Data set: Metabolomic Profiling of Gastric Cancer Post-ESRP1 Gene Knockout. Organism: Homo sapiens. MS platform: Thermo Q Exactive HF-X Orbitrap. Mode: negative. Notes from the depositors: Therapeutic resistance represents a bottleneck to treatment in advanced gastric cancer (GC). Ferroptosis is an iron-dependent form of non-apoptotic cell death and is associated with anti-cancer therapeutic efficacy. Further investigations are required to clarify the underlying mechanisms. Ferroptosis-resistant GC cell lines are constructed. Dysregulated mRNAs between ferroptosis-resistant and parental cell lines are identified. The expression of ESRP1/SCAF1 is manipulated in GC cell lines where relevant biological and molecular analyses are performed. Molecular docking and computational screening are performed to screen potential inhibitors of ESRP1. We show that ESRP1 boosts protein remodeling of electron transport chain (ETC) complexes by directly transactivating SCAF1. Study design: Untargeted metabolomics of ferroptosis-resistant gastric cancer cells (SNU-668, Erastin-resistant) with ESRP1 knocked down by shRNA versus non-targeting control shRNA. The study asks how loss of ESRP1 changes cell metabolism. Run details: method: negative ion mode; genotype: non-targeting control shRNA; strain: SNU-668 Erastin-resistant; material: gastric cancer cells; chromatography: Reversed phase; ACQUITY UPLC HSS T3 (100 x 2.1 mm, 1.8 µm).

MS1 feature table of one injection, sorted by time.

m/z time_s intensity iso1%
359.0744 420 3.7e5 -
381.8051 420 3.6e5 -
210.9492 420 3.2e5 -
211.8302 420 3.2e5 -
575.5745 420 2.9e5 -
439.7634 420 3.1e5 -
164.8966 420 3.0e5 -
115.8960 421 1.0e6 -
118.9258 421 7.6e5 -
534.5790 421 3.2e5 -
138.0187 421 3.1e5 -
322.8384 421 1.4e6 -
221.9023 421 3.9e5 -
129.0183 421 3.4e5 -
577.5720 421 2.9e5 -
134.8962 422 1.0e6 -
118.8987 422 4.4e5 -
213.8887 422 3.7e5 -
313.8801 422 2.9e5 -
159.8778 422 3.1e5 -
288.8581 422 3.0e5 -
714.5067 423 7.7e5 -
340.8093 423 6.5e5 -
740.5227 423 5.5e5 51
497.7221 423 3.1e5 -
100.9140 423 3.0e5 -
356.7100 423 2.9e5 -
126.9213 424 6.9e5 -
184.9266 424 3.0e5 -
137.8908 424 2.1e6 -
115.9245 424 4.7e5 -
134.8996 424 3.1e5 -
134.8986 424 3.1e5 -
164.0708 424 2.9e5 -
158.9822 425 5.6e5 -
232.9076 425 3.2e5 -
722.5118 425 1.9e6 49
169.8626 425 1.6e6 -
200.8582 425 1.4e6 -
171.8597 425 1.2e6 -
748.5280 425 7.9e5 61
257.8185 425 4.1e5 -
613.6391 425 3.2e5 -
161.9127 426 2.6e6 -
132.8992 426 2.5e6 -
258.9005 426 1.3e6 -
259.9005 426 3.9e5 -
255.8218 426 3.4e5 -
261.7750 426 3.0e5 -
413.7334 426 3.7e5 -
158.9843 426 3.3e5 -
139.0060 427 1.8e6 -
146.9740 427 4.2e5 -
349.8572 427 3.3e5 -
231.9313 427 3.2e5 -
288.8583 427 3.0e5 -
336.8154 429 1.8e6 -
572.4804 429 9.8e5 33
599.4993 429 8.4e5 -
131.9146 429 6.7e5 -
121.9501 429 4.1e5 -
167.8359 429 6.1e5 -
378.7997 429 5.7e5 -
247.8898 429 3.7e5 -
780.5298 429 3.3e5 -
179.9019 430 2.2e6 -
128.9585 430 2.0e6 -
145.9226 430 1.1e6 -
142.9280 430 5.1e5 -
588.6169 430 4.5e5 -
324.7621 430 4.3e5 -
150.8887 430 4.2e5 -
481.7480 430 4.2e5 -
173.9253 430 4.0e5 -
286.8612 430 4.0e5 -
543.6267 430 3.7e5 -
99.0189 430 3.3e5 -
181.8887 430 3.2e5 -
483.6716 430 3.1e5 -
132.8992 430 2.5e6 -
145.9487 430 7.7e5 -
179.8916 430 7.5e5 -
115.9141 430 3.9e5 -
539.7064 430 3.6e5 -
439.7635 430 3.4e5 -
745.4993 430 3.4e5 -
496.7137 430 3.3e5 -
479.7507 430 3.0e5 -
262.8830 431 1.0e6 -
115.8974 431 9.7e5 -
321.8135 431 9.4e5 -
363.8344 431 6.7e5 -
264.8800 431 6.6e5 -
425.7132 431 5.4e5 -
497.7219 431 4.0e5 -
164.0708 431 3.6e5 -
295.8195 431 3.0e6 -
243.9527 431 2.6e6 -
396.7706 431 1.2e6 -
353.7782 431 1.1e6 -
